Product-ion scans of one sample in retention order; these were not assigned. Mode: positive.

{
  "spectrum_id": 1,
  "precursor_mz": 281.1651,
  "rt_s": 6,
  "masses": [151.0272,150.0262,149.0220,281.1638,207.0917,206.0888,205.0864,121.0286,122.0320,123.0314],
  "heights": [100,86,62,36,19,9,4,4,3,3]
}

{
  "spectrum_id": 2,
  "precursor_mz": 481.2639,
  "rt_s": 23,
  "masses": [136.9393,316.9206,218.9425,300.9458,234.9158,382.9490,398.9231,284.9715,202.9677,317.1131],
  "heights": [100,84,73,72,20,19,15,7,7,2]
}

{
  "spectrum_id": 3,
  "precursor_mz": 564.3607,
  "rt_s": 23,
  "masses": [564.3630,136.9402,547.3330,465.9576,300.9445,301.9524,218.9441,292.8749,316.9178,466.7816,112.8963,219.9437,464.9478,284.9713,546.2108,481.9370,480.9211,114.8923,137.9429,383.9481,317.9307,382.9576,302.9468,398.9224,464.7935,482.9317,399.9313,202.9686],
  "heights": [100,50,49,45,41,36,31,29,27,25,22,22,19,19,18,17,17,16,15,15,14,14,14,14,14,14,14,13]
}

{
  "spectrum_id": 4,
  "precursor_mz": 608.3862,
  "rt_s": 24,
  "masses": [510.2637,292.8724,112.8948,294.8724,526.2237,136.9391,608.3934,234.9195,316.9156,510.5923,114.8916,300.9500,570.8438,218.9431,382.9416,591.3641,296.8710,293.8747,526.2556,464.9441,308.8555,166.9469,562.9290,456.8779,272.8307,310.8641,276.8961,488.8356],
  "heights": [100,62,50,50,49,47,43,43,37,36,36,36,33,33,29,26,25,23,22,21,20,20,18,18,18,18,17,17]
}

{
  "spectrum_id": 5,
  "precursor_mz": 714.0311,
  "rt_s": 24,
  "masses": [292.8767,615.8310,316.9191,136.9392,332.8940,234.9185,294.8715,414.8965,218.9424,300.9468,652.8328,112.8961,517.8547,276.9090,496.8869,268.8314,533.8342,114.8909,459.8872,480.9193,556.8462,166.9505,549.8000,318.9161,512.8761,644.7440,586.8092,517.8282],
  "heights": [100,72,54,53,52,42,38,28,26,26,26,24,24,23,23,22,20,19,18,18,18,18,17,17,17,17,17,16]
}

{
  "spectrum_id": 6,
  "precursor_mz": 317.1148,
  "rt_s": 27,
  "masses": [136.9393,218.9425,317.1140,234.9162],
  "heights": [100,50,36,22]
}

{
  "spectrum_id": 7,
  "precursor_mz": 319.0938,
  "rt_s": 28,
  "masses": [319.0961,138.9377,136.9390,220.9407,236.9131,218.9421,274.9064,220.9004,234.9140,233.0333,94.9298,122.9210,258.9771],
  "heights": [100,46,29,25,17,13,6,3,3,3,2,1,1]
}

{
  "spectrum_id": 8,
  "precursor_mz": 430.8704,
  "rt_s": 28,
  "masses": [332.8918,234.9165,136.9389,430.8751,168.9433,370.9908,332.9514],
  "heights": [100,81,67,24,3,3,2]
}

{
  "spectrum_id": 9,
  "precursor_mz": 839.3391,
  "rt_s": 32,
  "masses": [453.1664,425.1355,839.3405],
  "heights": [100,51,14]
}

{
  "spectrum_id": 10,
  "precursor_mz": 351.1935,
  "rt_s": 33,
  "masses": [351.1930,269.0721,268.9962,136.9424,274.9763,269.1283,291.0949,269.1057,269.1615,133.0961,253.1161,235.1330,94.9293,334.1918,187.0008,319.1672,168.0742,269.1169,197.0760,252.9219,221.1024,93.0717,333.1592,307.2218,283.0378,268.0772,112.8963,104.9932],
  "heights": [100,6,4,3,2,2,2,2,2,1,1,1,1,1,1,1,1,1,1,1,1,1,1,1,1,1,1,1]
}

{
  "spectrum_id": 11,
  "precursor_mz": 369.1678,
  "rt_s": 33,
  "masses": [323.0001,287.0620,325.0151,136.9372,352.2217,112.8961,286.9706,287.1069,300.9393,306.9992,278.0046,114.8921,309.0081,351.2472,281.1165,271.0677,337.1488,105.0706,218.9457,287.1353,242.1075,235.1005,201.1624,197.0796,337.1889,133.0633,271.1142,253.0887],
  "heights": [100,82,68,54,54,52,49,49,48,44,42,38,32,30,30,30,26,24,24,23,22,22,20,20,20,19,18,17]
}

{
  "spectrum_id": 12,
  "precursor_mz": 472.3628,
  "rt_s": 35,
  "masses": [437.3263,455.3338,472.3591,337.2382,419.3182,293.2509,401.2964,263.2396,301.2191,383.2858,401.3127,383.3042,319.2275,279.2407,309.2442,281.2428,391.3080,233.2258,289.2114,251.1998,275.2398,157.0857,299.2126,151.1117,249.1898,283.1989,221.1584,251.2114],
  "heights": [100,70,56,31,31,22,14,13,13,12,11,8,8,6,6,6,6,6,6,5,5,5,5,5,4,4,4,4]
}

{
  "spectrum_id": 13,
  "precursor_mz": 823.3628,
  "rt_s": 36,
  "masses": [437.1937,823.3676,409.1616,453.1658],
  "heights": [100,40,25,8]
}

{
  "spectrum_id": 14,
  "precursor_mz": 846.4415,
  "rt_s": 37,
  "masses": [415.2115,432.2380,846.4431,119.0859,281.1387,135.0808,397.2010,295.1189],
  "heights": [100,55,23,12,10,4,3,3]
}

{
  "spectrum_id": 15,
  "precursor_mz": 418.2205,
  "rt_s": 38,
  "masses": [418.2195,119.0847,120.0885,121.0909,383.2252,401.1720,401.2051,135.0784,400.2195,91.0571,136.0810,138.0917,107.0830,134.0703,383.2849,117.0689,133.0653,401.2875,284.1498,358.1040,358.2001,122.0947,137.0846,298.1292,297.1260,118.0719,327.1491],
  "heights": [100,38,34,11,7,3,3,3,2,2,2,2,2,2,1,1,1,1,1,1,1,1,1,1,1,1,1]
}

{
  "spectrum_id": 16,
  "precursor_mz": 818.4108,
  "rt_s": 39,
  "masses": [415.2105,432.2362,818.4170,387.1840,119.0847,404.2070,281.1355,135.0781],
  "heights": [100,56,40,24,10,9,6,2]
}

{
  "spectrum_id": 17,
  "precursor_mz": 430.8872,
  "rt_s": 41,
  "masses": [415.2085,297.1308,119.0847,413.1947,133.0638,281.1332,414.2026,135.0790,279.1164,395.2880,263.1292,279.1325,395.3197,114.8937,416.2206,395.1937,151.0722,413.3099,397.1951,377.2770,281.1455,105.0608,413.1610],
  "heights": [100,26,22,16,15,11,9,6,5,5,4,4,4,4,3,3,3,3,3,3,2,2,2]
}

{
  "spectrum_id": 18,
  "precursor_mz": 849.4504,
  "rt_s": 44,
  "masses": [849.4493,417.2165,416.2149,433.2402,434.2427,415.2123,418.2208,435.2467,432.2394,437.1928,435.1721,119.0853,453.1677,120.0888,282.1417,281.1382,135.0800,283.1443],
  "heights": [100,91,90,52,51,42,40,26,23,21,13,12,8,7,4,4,3,3]
}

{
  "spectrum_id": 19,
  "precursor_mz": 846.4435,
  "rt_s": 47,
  "masses": [415.2107,432.2373,846.4408,119.0857,281.1378,135.0800],
  "heights": [100,36,19,9,7,2]
}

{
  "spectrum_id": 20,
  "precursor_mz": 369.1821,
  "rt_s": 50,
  "masses": [313.1193,369.1841,257.0566,83.0509,175.0168,173.0938,227.0451,133.0660,219.1048,55.0570],
  "heights": [100,93,11,9,6,5,4,3,3,2]
}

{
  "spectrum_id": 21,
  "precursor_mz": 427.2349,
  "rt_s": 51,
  "masses": [427.2332,59.0629,391.3276,409.2795,344.9741,410.3038,409.3336],
  "heights": [100,19,3,1,1,1,1]
}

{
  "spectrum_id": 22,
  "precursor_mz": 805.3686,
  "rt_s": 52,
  "masses": [437.1935,805.3712,391.1789,453.1736,407.1795,421.2083],
  "heights": [100,45,14,2,2,2]
}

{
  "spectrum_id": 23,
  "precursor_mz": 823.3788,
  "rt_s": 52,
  "masses": [823.3775,437.1942,409.1735,453.1715,455.1713,438.1968,408.1846,454.1759,439.2066,439.1890,407.1670,407.1869,408.1248,409.2448,409.1310,425.1196,415.2074,454.1579,409.2798,365.1271],
  "heights": [100,87,65,34,24,19,15,14,8,5,4,4,4,4,4,3,3,3,3,3]
}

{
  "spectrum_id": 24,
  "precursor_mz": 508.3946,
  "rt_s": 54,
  "masses": [230.2460,473.3619,491.3742,455.3494,437.3375,339.2560,249.1857,377.2705,427.3603,491.1932,223.1659],
  "heights": [100,24,17,9,6,3,3,3,2,2,2]
}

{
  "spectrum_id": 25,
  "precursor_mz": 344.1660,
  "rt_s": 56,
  "masses": [327.0775,164.0775,163.0747,105.0337,295.2268,327.2039,327.2499,277.2191,251.0493,106.0360,215.0247,327.0037,98.9837,228.0962,309.2769,88.1159,174.9886,309.1884,303.1478,309.2507,309.2080,250.9970,295.1862,291.2375,152.0652,242.9318,253.1387,175.0016],
  "heights": [100,55,52,14,14,9,8,7,6,6,5,5,4,4,4,3,3,3,3,3,3,3,3,3,3,3,2,2]
}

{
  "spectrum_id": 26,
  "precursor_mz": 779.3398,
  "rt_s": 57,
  "masses": [437.1910,365.1357,779.3401,381.1088],
  "heights": [100,60,35,5]
}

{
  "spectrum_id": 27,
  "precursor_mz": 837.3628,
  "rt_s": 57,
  "masses": [453.1691,423.1561,837.3632,495.2146,437.1942,439.1951,438.1957,423.2136,422.2145],
  "heights": [100,62,40,32,8,6,4,3,2]
}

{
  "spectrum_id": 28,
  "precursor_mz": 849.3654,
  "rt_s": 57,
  "masses": [435.1596,453.1688,849.3724,437.1909,435.2072,435.2464,481.2240,416.2208,451.1984,434.2433,465.2226,417.2048,789.2947,407.1857,805.0874,789.0449,787.2499,495.2215,480.2515],
  "heights": [100,54,40,38,13,7,6,5,5,4,4,4,3,3,3,3,3,2,2]
}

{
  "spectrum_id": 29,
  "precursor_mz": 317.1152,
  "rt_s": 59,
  "masses": [317.1142,282.2523,300.2618,281.2500,256.9661,299.2602,300.2256,299.2107,246.2280,249.1826,264.2311,268.2026,267.1851,180.1827,254.2600,97.0983,147.1124,250.1913,166.1641,121.1026,300.1439,133.0981,263.2418,165.1243,59.0617,119.0866,123.1130,69.0684],
  "heights": [100,24,14,4,4,2,2,2,2,2,2,2,1,1,1,1,1,1,1,1,1,1,1,1,1,1,1,1]
}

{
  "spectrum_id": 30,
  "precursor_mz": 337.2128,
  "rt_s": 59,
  "masses": [337.2170,59.0619,279.0892,133.0620,159.1153,302.2106,216.9532,187.1084,320.2676,305.2115,319.2564,131.0882],
  "heights": [100,48,4,4,4,3,3,2,2,2,1,1]
}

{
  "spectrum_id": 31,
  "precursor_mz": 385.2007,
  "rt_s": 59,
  "masses": [133.0641,251.1293,385.2041,350.2760,235.1347,367.2022,59.0628,368.2334,233.1193,119.0853,332.2589,130.0502,367.1832],
  "heights": [100,48,26,5,5,4,4,3,3,3,3,2,2]
}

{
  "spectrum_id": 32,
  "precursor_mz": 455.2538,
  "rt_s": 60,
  "masses": [455.2503,59.0628,395.1412,437.2958,438.3383,419.3397,335.1934,395.1668,414.2711,391.3649,395.1239],
  "heights": [100,24,2,1,1,1,1,1,1,1,1]
}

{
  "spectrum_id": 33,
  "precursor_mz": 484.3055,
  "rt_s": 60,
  "masses": [484.3056,431.3527,467.3742,403.3602,449.3591,88.1123,413.3430,389.3458,305.2477,251.1318,327.1996,331.2713,273.2561,301.2592,291.2270,217.1975,395.3146,317.2502,319.2612,421.3871,303.2457,189.1601,405.3717,277.2216,395.3371,261.2578,133.0839,387.9644],
  "heights": [100,73,62,54,44,42,30,8,5,5,5,5,4,3,3,3,3,3,3,3,2,2,2,2,2,2,2,2]
}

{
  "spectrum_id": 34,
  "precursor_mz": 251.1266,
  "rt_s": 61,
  "masses": [133.0654,149.0209,251.1240,233.1849,105.0677,177.0533,59.0552,181.0881,135.0856,209.1132,233.2085,218.1109,123.0476,135.1192,234.2178,121.0273,79.0517],
  "heights": [100,24,23,14,14,9,8,7,7,5,4,4,4,3,3,3,3]
}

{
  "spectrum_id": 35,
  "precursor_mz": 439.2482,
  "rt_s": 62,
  "masses": [439.2535,119.0851,261.1117,421.3152,403.3228,368.3152,161.1306,398.2095,378.9687,321.2400,305.1774,277.2124,133.0636,407.2805,375.3027,203.1054,338.2166,171.1111,183.1169,386.2821,385.3229,135.0757,263.1322,113.0565,379.1190,133.0762],
  "heights": [100,88,61,22,20,8,7,7,7,6,6,6,5,5,5,5,5,4,3,3,3,3,3,3,2,2]
}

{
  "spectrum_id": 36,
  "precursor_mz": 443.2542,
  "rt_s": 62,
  "masses": [443.2523,59.0639,389.3422,407.3421,119.0855,301.1496,426.3246,426.2255,425.3301,425.3532,101.1105,147.1192,130.1632,390.3233,139.0746,134.0623,279.2354,165.0890,121.0051,407.3686,390.3372,88.1128,291.1224,264.1394],
  "heights": [100,24,17,9,7,4,4,4,2,2,2,2,2,1,1,1,1,1,1,1,1,1,1,1]
}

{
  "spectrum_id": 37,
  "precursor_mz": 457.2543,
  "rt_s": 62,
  "masses": [457.2589,161.1313,59.0623,337.2042,133.0995,440.2740,422.3301,119.0878,397.2500,404.3271,135.0772,397.1195,394.3470,295.1945,355.2152,88.1113,177.1278,397.1793,440.3400,397.1512,252.2058,235.2092,362.3076,156.1359,198.9829,281.1247,440.3611,129.0537],
  "heights": [100,19,8,6,4,4,3,3,3,2,2,2,2,2,2,2,1,1,1,1,1,1,1,1,1,1,1,1]
}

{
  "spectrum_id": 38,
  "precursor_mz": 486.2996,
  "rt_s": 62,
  "masses": [486.3056,433.3623,415.3562,451.3796,88.1135,397.3462,469.3762,405.3606,469.2581,469.3947,469.3446,469.2012,279.2403,281.2444,451.3369,189.1603,71.0628,193.1607,415.3109,59.0624,387.3453,415.3851,383.1116,469.2861,317.2454,391.3580,173.1272,469.2375],
  "heights": [100,44,40,37,34,17,16,16,12,11,10,7,7,6,5,5,5,4,4,4,4,4,3,3,3,3,3,3]
}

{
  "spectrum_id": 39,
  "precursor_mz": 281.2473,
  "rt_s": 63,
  "masses": [151.0287,150.0263,149.0223,281.2464,207.0909,206.0865,263.2341,205.0854,141.1246,57.0733,95.0853,122.0339,135.0781,149.1296,135.1139,121.0323,133.0658,69.0772,83.0852,107.0858,133.1013],
  "heights": [100,72,54,23,19,9,5,5,4,3,3,3,3,3,2,2,2,2,2,2,2]
}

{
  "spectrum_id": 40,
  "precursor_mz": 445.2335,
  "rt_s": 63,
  "masses": [445.2311,59.0640,364.3385,428.2294,428.2006,119.0866,120.0900,132.1416,324.9590,280.9099,427.0925,400.2722,384.9723,242.1792,133.0925,427.2778,102.1315,428.2805,103.0869,363.1796],
  "heights": [100,24,14,13,11,10,9,8,7,7,6,6,6,5,5,4,3,2,2,2]
}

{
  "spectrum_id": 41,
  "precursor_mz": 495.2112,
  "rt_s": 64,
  "masses": [495.2129,184.0733,185.0763,477.3145,435.1577,104.1060,124.9990,86.0959,437.1982,477.2244,435.2263,418.2303],
  "heights": [100,45,14,11,4,3,2,2,1,1,1,1]
}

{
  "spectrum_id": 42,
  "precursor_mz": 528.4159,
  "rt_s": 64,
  "masses": [528.4141,511.3959,493.3848,371.2290,475.3830,133.0847,387.2556,457.3596,279.2330,297.2453,177.1125,447.4037,345.2769,89.0609,229.2107,349.3074,88.1142,221.1360,439.3508,335.2650,397.2859,317.2641,185.1882,333.2626,433.3636,468.1975,343.2636,261.2072],
  "heights": [100,31,19,13,11,5,4,4,3,3,2,2,2,2,2,2,2,2,1,1,1,1,1,1,1,1,1,1]
}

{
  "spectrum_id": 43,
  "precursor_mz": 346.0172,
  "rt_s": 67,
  "masses": [346.0219,329.0031,284.0211,302.0290,265.1795,242.0171,258.0451,297.2104,98.9878,214.0526,311.2559,115.1258,256.0255,214.0395,311.2095,240.0218,168.0070,329.2316,194.0189,174.9897,285.9932,219.1054,196.0441,263.9800,176.9876,99.1015,302.0436,152.9937],
  "heights": [100,18,17,11,9,7,6,6,6,5,5,5,4,4,4,4,4,4,3,3,3,3,3,3,2,2,2,2]
}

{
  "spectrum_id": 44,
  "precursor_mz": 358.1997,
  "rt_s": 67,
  "masses": [341.0943,256.9644,358.2035,309.2046,281.2089,341.2374,323.2519,309.2388,173.1311,341.2794,341.1776,313.1369,225.1476,256.9816,149.0257,59.0628,291.2283,115.0383,294.2348,205.0835,191.1377,253.1474,297.9884,221.1252,88.1154,193.1198,277.1707,91.0574],
  "heights": [100,35,28,20,15,14,13,13,13,10,7,7,6,6,5,5,5,4,4,4,4,4,3,3,3,3,3,3]
}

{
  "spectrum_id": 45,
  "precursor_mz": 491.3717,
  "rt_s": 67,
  "masses": [491.3678,473.3647,432.2170,431.2343,432.2477,59.0606,431.2111,104.1101,387.2638,377.2649,211.1375,456.3689,409.2953,329.2502,184.0700,474.3641,431.2506,427.3378,427.3582,221.1438,377.3315,341.2499,286.2477,95.0845,489.7418,455.3624,403.3605,166.0525],
  "heights": [100,18,12,4,4,3,2,2,2,2,2,2,2,2,2,2,1,1,1,1,1,1,1,1,1,1,1,1]
}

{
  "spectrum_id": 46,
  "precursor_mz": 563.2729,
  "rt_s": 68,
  "masses": [563.2759,503.1809,59.0620,285.1756,503.3187,285.1616,527.2988,503.2965,317.1750],
  "heights": [100,27,11,8,6,5,4,4,3]
}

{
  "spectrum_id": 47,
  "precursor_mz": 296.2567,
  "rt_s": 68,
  "masses": [149.0229,279.1593,296.2577,205.0863,121.0291],
  "heights": [100,30,18,17,2]
}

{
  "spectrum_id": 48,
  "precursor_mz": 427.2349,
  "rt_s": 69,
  "masses": [427.2346,410.2115,59.0631,119.0880,120.0910,293.1605,262.9863,88.1162,395.1770,123.0381,409.2832,139.0396,137.0901,134.0695,409.2646,323.0114],
  "heights": [100,17,15,9,4,4,4,3,2,2,1,1,1,1,1,1]
}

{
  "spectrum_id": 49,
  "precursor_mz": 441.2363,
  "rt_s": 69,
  "masses": [441.2366,424.3212,387.3224,119.0845,59.0614,377.3378,340.2138,423.3434,405.3311,424.2398,381.2328,359.3284,335.1278,321.1231,396.9550,301.1454,133.0826,381.1308,322.2091,133.0618,161.0982,381.2493,91.0570,165.1623],
  "heights": [100,30,20,18,15,14,13,13,13,9,8,8,8,7,6,5,5,4,4,4,3,2,2,1]
}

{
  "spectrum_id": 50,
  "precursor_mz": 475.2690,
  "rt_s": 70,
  "masses": [475.2744,59.0627,458.2667,457.3587,458.2459,429.3747,119.0855,440.2374,415.2152,317.1174,120.0879,440.2773,414.9809,395.3454,341.2546,60.0645,458.3392,440.1870,189.1281,415.1462,415.1779,378.3117,161.1242,318.7021,263.1273,88.1148,324.2531,306.2591],
  "heights": [100,14,9,8,5,3,3,3,3,2,2,2,2,2,2,2,1,1,1,1,1,1,1,1,1,1,1,1]
}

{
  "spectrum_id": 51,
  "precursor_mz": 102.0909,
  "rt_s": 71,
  "masses": [102.0930,60.0474,60.0839],
  "heights": [100,95,17]
}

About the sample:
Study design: Tibialis anterior muscle from wild type mice and mdx/mTR mice, a model of muscular dystrophy, was profiled by metabolomics and shotgun lipidomics. The two genotype groups (6 mice each) are compared.
Method: positive mode
Run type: pooled QC
Project: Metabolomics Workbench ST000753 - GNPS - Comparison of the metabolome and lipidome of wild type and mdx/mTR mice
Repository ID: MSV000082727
